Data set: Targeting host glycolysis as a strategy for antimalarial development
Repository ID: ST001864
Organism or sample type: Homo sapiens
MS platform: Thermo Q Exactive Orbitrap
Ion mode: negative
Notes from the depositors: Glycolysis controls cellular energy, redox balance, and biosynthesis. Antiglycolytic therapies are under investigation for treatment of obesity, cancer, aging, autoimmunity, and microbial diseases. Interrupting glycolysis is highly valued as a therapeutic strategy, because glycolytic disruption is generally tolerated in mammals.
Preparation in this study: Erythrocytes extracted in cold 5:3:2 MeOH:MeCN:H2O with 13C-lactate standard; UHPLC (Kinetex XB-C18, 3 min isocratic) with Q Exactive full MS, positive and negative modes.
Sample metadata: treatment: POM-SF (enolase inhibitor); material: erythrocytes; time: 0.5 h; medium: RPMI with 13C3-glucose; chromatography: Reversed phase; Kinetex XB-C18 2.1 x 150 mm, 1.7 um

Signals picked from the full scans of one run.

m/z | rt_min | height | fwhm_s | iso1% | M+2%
85.003 | 1.65 | 7.7e5 | 5 | - | -
96.968 | 1.65 | 7.3e5 | 5 | - | -
89.023 | 1.65 | 5.1e5 | 8 | - | -
373.209 | 1.65 | 2.2e4 | 10 | - | -
254.959 | 1.65 | 1.5e4 | 37 | - | -
125.927 | 1.65 | 9.5e3 | 5 | - | -
129.065 | 1.65 | 9.3e3 | 53 | - | -
75.007 | 1.67 | 7.1e5 | 5 | - | -
60.016 | 1.68 | 1.5e6 | 5 | - | -
212.978 | 1.68 | 1.3e4 | 18 | - | -
125.023 | 1.68 | 9.5e3 | 37 | - | -
150.947 | 1.69 | 1.0e4 | 17 | - | -
215.004 | 1.69 | 9.3e3 | 14 | - | -
178.050 | 1.70 | 2.3e4 | 9 | - | -
111.044 | 1.72 | 1.0e4 | 8 | - | -
68.013 | 1.74 | 1.4e6 | 4 | - | -
98.023 | 1.74 | 7.2e5 | 15 | - | -
96.968 | 1.74 | 6.7e5 | 9 | - | -
260.104 | 1.74 | 9.7e3 | 10 | - | -
136.050 | 1.76 | 9.4e4 | 14 | - | -
185.081 | 1.76 | 1.0e4 | 11 | - | -
187.071 | 1.76 | 9.7e3 | 15 | - | -
393.962 | 1.77 | 1.0e4 | 21 | - | -
189.979 | 1.77 | 9.9e3 | 20 | - | -
60.016 | 1.81 | 1.4e6 | 9 | - | -
123.044 | 1.81 | 9.9e3 | 11 | - | -
176.983 | 1.82 | 1.0e4 | 20 | - | -
68.013 | 1.83 | 1.5e6 | 8 | - | -
83.023 | 1.83 | 1.3e6 | 18 | - | -
85.003 | 1.83 | 8.9e5 | 7 | - | -
75.007 | 1.83 | 7.7e5 | 16 | - | -
98.023 | 1.83 | 7.2e5 | 5 | - | -
72.991 | 1.83 | 4.6e5 | 15 | - | -
136.050 | 1.83 | 9.9e4 | 5 | - | -
219.007 | 1.83 | 1.3e4 | 29 | - | -
195.077 | 1.83 | 9.5e3 | 25 | - | -
142.995 | 1.83 | 9.3e3 | 8 | - | -
60.016 | 1.85 | 1.5e6 | 3 | - | -
161.011 | 1.85 | 1.6e4 | 4 | - | -
182.045 | 1.85 | 1.1e4 | 14 | - | -
194.937 | 1.85 | 1.0e4 | 19 | - | -
168.065 | 1.85 | 9.7e3 | 66 | - | -
142.086 | 1.85 | 9.5e3 | 19 | - | -
138.055 | 1.86 | 1.7e5 | 8 | 7 | -
60.016 | 1.87 | 1.6e6 | 3 | 1 | -
98.042 | 1.87 | 9.3e3 | 5 | - | -
83.032 | 1.90 | 1.0e4 | 78 | - | -
269.248 | 1.90 | 9.8e3 | 44 | - | -
207.967 | 1.94 | 9.4e3 | 8 | - | -
96.968 | 1.95 | 5.4e5 | 6 | - | -
136.050 | 1.95 | 9.3e4 | 6 | - | -
85.003 | 1.97 | 8.3e5 | 9 | - | -
98.023 | 1.97 | 7.3e5 | 10 | - | -
161.011 | 1.97 | 1.4e4 | 29 | - | -
118.950 | 1.97 | 9.9e3 | 17 | - | -
68.013 | 1.98 | 1.4e6 | 5 | - | -
75.007 | 1.99 | 7.7e5 | 6 | - | -
102.063 | 1.99 | 9.7e3 | 40 | - | -
92.033 | 2.03 | 1.3e4 | 45 | - | -
426.022 | 2.05 | 2.6e4 | 39 | - | -
60.987 | 2.05 | 1.2e4 | 33 | - | -
215.042 | 2.05 | 9.7e3 | 50 | - | -
83.023 | 2.06 | 1.2e6 | 12 | - | -
74.023 | 2.06 | 2.4e5 | 5 | - | -
190.053 | 2.06 | 2.2e4 | 12 | - | -
68.013 | 2.07 | 1.4e6 | 6 | - | -
83.023 | 2.10 | 1.3e6 | 10 | - | -
85.003 | 2.10 | 8.6e5 | 5 | - | -
148.039 | 2.10 | 1.2e4 | 7 | - | -
136.050 | 2.11 | 1.0e5 | 17 | - | -
328.058 | 2.11 | 9.6e3 | 35 | - | -
178.043 | 2.11 | 9.4e3 | 27 | - | -
60.016 | 2.18 | 1.3e6 | 3 | - | -
60.016 | 2.22 | 1.2e6 | 2 | - | -
85.003 | 2.22 | 8.8e5 | 8 | - | -
98.023 | 2.22 | 7.5e5 | 14 | - | -
237.974 | 2.22 | 1.0e4 | 11 | - | -
202.029 | 2.22 | 9.4e3 | 18 | - | -
75.007 | 2.23 | 8.3e5 | 21 | - | -
68.013 | 2.26 | 1.5e6 | 3 | - | -
74.023 | 2.26 | 2.5e5 | 7 | - | -
68.013 | 2.28 | 1.4e6 | 2 | - | -
60.018 | 2.30 | 2.6e4 | 6 | - | -
134.895 | 2.32 | 1.5e4 | 22 | - | -
68.013 | 2.34 | 1.4e6 | 6 | - | -
60.016 | 2.34 | 1.4e6 | 3 | 1 | -
98.023 | 2.34 | 7.2e5 | 6 | - | -
246.074 | 2.34 | 1.4e4 | 25 | - | -
60.016 | 2.36 | 1.4e6 | 6 | 1 | -
116.042 | 2.42 | 1.0e4 | 23 | - | -
116.024 | 2.43 | 1.0e4 | 52 | - | -
237.973 | 2.44 | 1.0e4 | 7 | - | -
75.007 | 2.47 | 8.5e5 | 7 | - | -
98.023 | 2.47 | 8.0e5 | 29 | - | -
65.997 | 2.47 | 3.1e5 | 62 | - | -
136.050 | 2.47 | 1.1e5 | 13 | - | -
147.044 | 2.47 | 3.0e4 | 24 | - | -
72.991 | 2.48 | 4.8e5 | 56 | - | -
74.023 | 2.48 | 2.7e5 | 15 | - | -
60.018 | 2.48 | 2.4e4 | 6 | - | -
173.081 | 2.48 | 1.1e4 | 41 | - | -
83.023 | 2.50 | 1.3e6 | 3 | - | -
143.020 | 2.50 | 1.0e4 | 10 | - | -
95.979 | 2.50 | 9.6e3 | 31 | - | -
127.997 | 2.51 | 1.1e4 | 25 | - | -
68.013 | 2.52 | 1.5e6 | 6 | - | -
83.023 | 2.52 | 1.4e6 | 6 | - | -
85.003 | 2.52 | 9.1e5 | 6 | - | -
164.070 | 2.52 | 6.1e5 | 23 | 10 | -
180.065 | 2.52 | 2.6e4 | 26 | - | -
196.061 | 2.52 | 9.7e3 | 31 | - | -
142.086 | 2.52 | 9.3e3 | 23 | - | -
60.016 | 2.53 | 1.6e6 | 10 | - | -
223.118 | 2.55 | 9.8e3 | 39 | - | -
60.016 | 2.59 | 1.2e6 | 3 | - | -
85.003 | 2.61 | 7.8e5 | 3 | - | -
136.050 | 2.63 | 9.7e4 | 3 | - | -
60.018 | 2.63 | 2.4e4 | 4 | - | -
169.122 | 2.65 | 1.0e4 | 9 | - | -
74.023 | 2.69 | 2.4e5 | 9 | - | -
136.050 | 2.69 | 1.1e5 | 10 | - | -
151.061 | 2.69 | 1.0e4 | 64 | - | -
75.007 | 2.71 | 8.2e5 | 7 | - | -
85.003 | 2.72 | 8.6e5 | 6 | - | -
68.013 | 2.73 | 1.5e6 | 11 | - | -
83.023 | 2.75 | 1.2e6 | 3 | - | -
159.047 | 2.75 | 9.6e3 | 15 | - | -
60.016 | 2.76 | 1.2e6 | 2 | - | -
68.013 | 2.77 | 1.4e6 | 4 | - | -
60.018 | 2.79 | 2.4e4 | 4 | - | -
83.023 | 2.80 | 1.2e6 | 3 | - | -
134.895 | 2.81 | 1.1e4 | 6 | - | -
85.003 | 2.83 | 9.6e5 | 6 | - | -
68.013 | 2.84 | 1.5e6 | 4 | - | -
74.023 | 2.84 | 2.6e5 | 4 | - | -
172.957 | 2.84 | 9.4e3 | 10 | - | -
60.018 | 2.85 | 2.6e4 | 3 | - | -
83.023 | 2.87 | 1.3e6 | 3 | - | -
60.016 | 2.89 | 1.6e6 | 12 | - | -
83.023 | 2.89 | 1.4e6 | 3 | - | -
74.023 | 2.89 | 2.7e5 | 9 | - | -
136.050 | 2.89 | 1.1e5 | 9 | - | -
370.923 | 2.89 | 9.5e3 | 27 | - | -
157.097 | 2.90 | 1.1e4 | 50 | - | -
121.050 | 2.90 | 9.9e3 | 9 | - | -
75.007 | 2.94 | 8.6e5 | 6 | - | -
68.013 | 2.97 | 1.6e6 | 9 | - | -
60.016 | 2.97 | 1.6e6 | 2 | - | -
83.023 | 2.97 | 1.3e6 | 5 | - | -
85.003 | 2.97 | 9.5e5 | 8 | - | -
89.023 | 3.00 | 4.8e5 | 9 | - | -
